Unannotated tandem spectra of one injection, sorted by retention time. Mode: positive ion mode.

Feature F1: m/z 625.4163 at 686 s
           m/z    intensidade
=============================
      217.2074             22
      185.1593             36
      183.1621             25
      147.1851             11
       74.0970            100

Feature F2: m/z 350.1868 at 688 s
           m/z    intensidade
=============================
      285.7982              6
      217.7540             20
      132.0552             61
      129.0484              6
      117.9679              6
       96.0787             12
       80.9483             13
       74.0970            100

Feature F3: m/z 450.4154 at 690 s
           m/z    intensidade
=============================
      303.3377              6
       74.0971            100
       57.0706             11

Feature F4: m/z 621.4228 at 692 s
           m/z    intensidade
=============================
      559.5824              4
      303.3310              7
      217.8120             22
      185.1595             16
      183.1624             61
      147.1856             11
       74.0971            100

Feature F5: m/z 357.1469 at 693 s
           m/z    intensidade
=============================
      357.1467            100
      303.3169              9
      121.0543              6
       91.0580              6
       74.0966              7

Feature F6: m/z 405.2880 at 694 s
           m/z    intensidade
=============================
      303.3296              9
      217.2505             19
      217.2230             12
      185.1595              9
      147.1854              7
      120.9955              4
       74.0970            100

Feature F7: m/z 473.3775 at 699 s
           m/z    intensidade
=============================
      357.1458             16
      289.7695              4
      220.7695             10
      220.7447             10
      217.0180              5
      185.9318              5
      130.8778              4
      125.8655              4
      101.9295              4
       80.9484              8
       74.0971            100
       64.9780              6
       57.0706              9

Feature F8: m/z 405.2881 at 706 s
           m/z    intensidade
=============================
      385.4202              6
      325.2704             12
      321.8922              6
      271.1771              7
      218.8498             32
      185.1583              9
       92.0580              6
       74.0971            100

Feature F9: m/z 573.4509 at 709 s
           m/z    intensidade
=============================
      420.4041              5
      303.3464              6
      303.3133              7
      217.1611             11
      217.1353             35
      216.8665              4
       74.0970            100
       57.0707              7

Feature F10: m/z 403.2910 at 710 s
           m/z    intensidade
=============================
      303.3272              4
      183.1626             12
       80.9483              7
       74.0970            100

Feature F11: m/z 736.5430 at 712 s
           m/z    intensidade
=============================
      551.3281              5
      495.2659             10
      439.2030              6
       74.0970            100
       57.0706             13

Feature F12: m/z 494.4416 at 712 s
           m/z    intensidade
=============================
      414.3263              5
      360.1213              4
      358.1494              8
      303.3216              6
      204.2265              4
      169.2170              4
      163.9302              4
      120.1239              4
       74.0970            100
       57.0706             13

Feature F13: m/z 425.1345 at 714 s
           m/z    intensidade
=============================
      373.3890              5
      357.1477            100
      303.3376             10
      217.9082             12
      217.8820             30
       52.0691              6

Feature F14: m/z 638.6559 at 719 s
           m/z    intensidade
=============================
      532.8735              7
      327.3363             24
      310.3094             73
      309.3266             21
      299.3041             23
      282.2791            100
      281.2945             29
      228.0086              6
      141.1778              6
       99.1181              6
       74.0971             46

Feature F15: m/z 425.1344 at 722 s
           m/z    intensidade
=============================
      357.1468            100
      303.3469             11
      303.3116              5
      278.8318              5
      206.1573              5
      144.9671              5
       70.0673              6

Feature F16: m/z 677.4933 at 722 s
           m/z    intensidade
=============================
      519.1556              6
      385.4747              6
      303.3311             11
      218.0520             34
      101.0581              6
       74.0970            100
       56.0200              5

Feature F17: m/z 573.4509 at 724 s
           m/z    intensidade
=============================
      491.9110              7
      341.9372              6
      303.3404              9
      265.8891              5
      141.8434              4
       74.0970            100
       64.9404              5

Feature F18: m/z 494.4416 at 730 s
           m/z    intensidade
=============================
      469.0883              5
      435.8575              5
      358.1488             17
      309.8224              5
      303.3365              7
      217.1656             30
      181.8184              4
       84.9379              5
       74.0970            100
       57.0707              7

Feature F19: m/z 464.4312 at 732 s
           m/z    intensidade
=============================
      357.1462             14
      272.8174              4
       74.0971            100
       57.0706             10

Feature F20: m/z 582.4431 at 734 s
           m/z    intensidade
=============================
      504.5131              6
      235.8114              6
      219.9234             22
       74.0971            100
       57.0706             10

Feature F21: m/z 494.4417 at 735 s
           m/z    intensidade
=============================
      358.1507             22
      357.1442              5
      303.3298              5
       74.0971            100
       57.0705              7

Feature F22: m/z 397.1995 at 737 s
           m/z    intensidade
=============================
      397.1973             21
      303.3400              9
      217.0370             12
      217.0106             24
      142.9386            100

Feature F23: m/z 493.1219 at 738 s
           m/z    intensidade
=============================
      491.2107              4
      413.3232             13
      398.1703              6
      357.1469            100
      303.3542              5
      303.3189              8
      280.2816              4
      102.9264              5
       74.0969              7
       55.9571              4

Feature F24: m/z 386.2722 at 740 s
           m/z    intensidade
=============================
      303.3245              8
      217.1176             33
       74.0970            100
       57.0706             16

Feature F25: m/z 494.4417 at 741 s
           m/z    intensidade
=============================
      386.6509              4
      358.1496             28
      303.3221             10
      273.0613              4
      168.9000              5
       74.0971            100
       57.0706             10

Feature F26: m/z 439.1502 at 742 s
           m/z    intensidade
=============================
      371.1627            100
      371.1146              8
      303.3338              7
      198.9609              5
      149.8469              5
       83.8917              5

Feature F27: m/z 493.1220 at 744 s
           m/z    intensidade
=============================
      413.3213              7
      357.1472            100
      340.2891              6
      303.3206              5
      217.8357             12
      217.8098             12

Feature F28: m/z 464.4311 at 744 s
           m/z    intensidade
=============================
      357.1446             22
      303.3330             14
      217.1691             31
      217.1425             16
       74.0970            100
       57.0706              6

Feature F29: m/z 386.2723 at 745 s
           m/z    intensidade
=============================
      303.3295              6
       74.0971            100
       57.0707             19

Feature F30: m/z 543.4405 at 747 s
           m/z    intensidade
=============================
      423.9817              5
      357.1452              6
      303.3247             11
      217.2187             49
      205.9140              6
       74.0971            100
       57.0705              5

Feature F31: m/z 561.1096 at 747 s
           m/z    intensidade
=============================
      498.9272              5
      441.1375              7
      425.1321              8
      357.1466            100
      303.3363              9
      218.0649             37

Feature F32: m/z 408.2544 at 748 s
           m/z    intensidade
=============================
      335.1643             23
      327.9396              5
      219.9244             21
      158.8448              6
       90.9769             12
       89.0600              6
       74.0971            100
       57.0707             12
       52.9070              4

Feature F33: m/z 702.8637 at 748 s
           m/z    intensidade
=============================
      469.6652              5
      371.1623              8
      240.8388              5
      226.9515            100
      218.2721              8
      218.2468             27
      158.9641             60
      129.9873              6
       90.9770             63

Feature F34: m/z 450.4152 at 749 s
           m/z    intensidade
=============================
      303.3457              5
      303.3114              4
      129.9872              7
       80.9485              5
       74.0970            100
       57.0706             11

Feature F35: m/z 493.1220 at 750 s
           m/z    intensidade
=============================
      413.3231             10
      398.1721              6
      357.1469            100
      340.2905              4
      303.3201              5
      217.2032              8
      217.1779             21
       74.0970              4

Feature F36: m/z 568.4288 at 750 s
           m/z    intensidade
=============================
      385.8175              6
      362.8873              6
      238.8846              5
      217.8225             43
      202.8878              6
      158.9635              7
       90.9770             11
       74.0970            100
       67.9800              6

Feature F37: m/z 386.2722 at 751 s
           m/z    intensidade
=============================
      303.3449              5
      217.0245             32
       74.0970            100
       57.0706             20

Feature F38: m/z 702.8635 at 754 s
           m/z    intensidade
=============================
      470.2665              5
      384.1396              5
      371.1642             13
      362.9257              7
      303.3271             11
      270.0567              5
      226.9515            100
      218.2738             17
      218.2475             11
      160.2072              5
      158.9639             57
      148.9547              5
      102.9786              6
       90.9771             71

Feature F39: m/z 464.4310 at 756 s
           m/z    intensidade
=============================
      357.1462             18
      269.4394              5
      224.4173             11
      177.7684              6
       74.0970            100
       57.0705              5
       50.5632              5

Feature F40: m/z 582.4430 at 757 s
           m/z    intensidade
=============================
      577.6342              6
      303.3344             10
      170.0902              6
       74.0970            100
       57.0705             11

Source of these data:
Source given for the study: environmental samples
Mass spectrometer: Q Exactive
Material: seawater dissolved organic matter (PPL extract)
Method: LC-MS/MS positive mode, Q Exactive
Setting: CTD cast seawater
Data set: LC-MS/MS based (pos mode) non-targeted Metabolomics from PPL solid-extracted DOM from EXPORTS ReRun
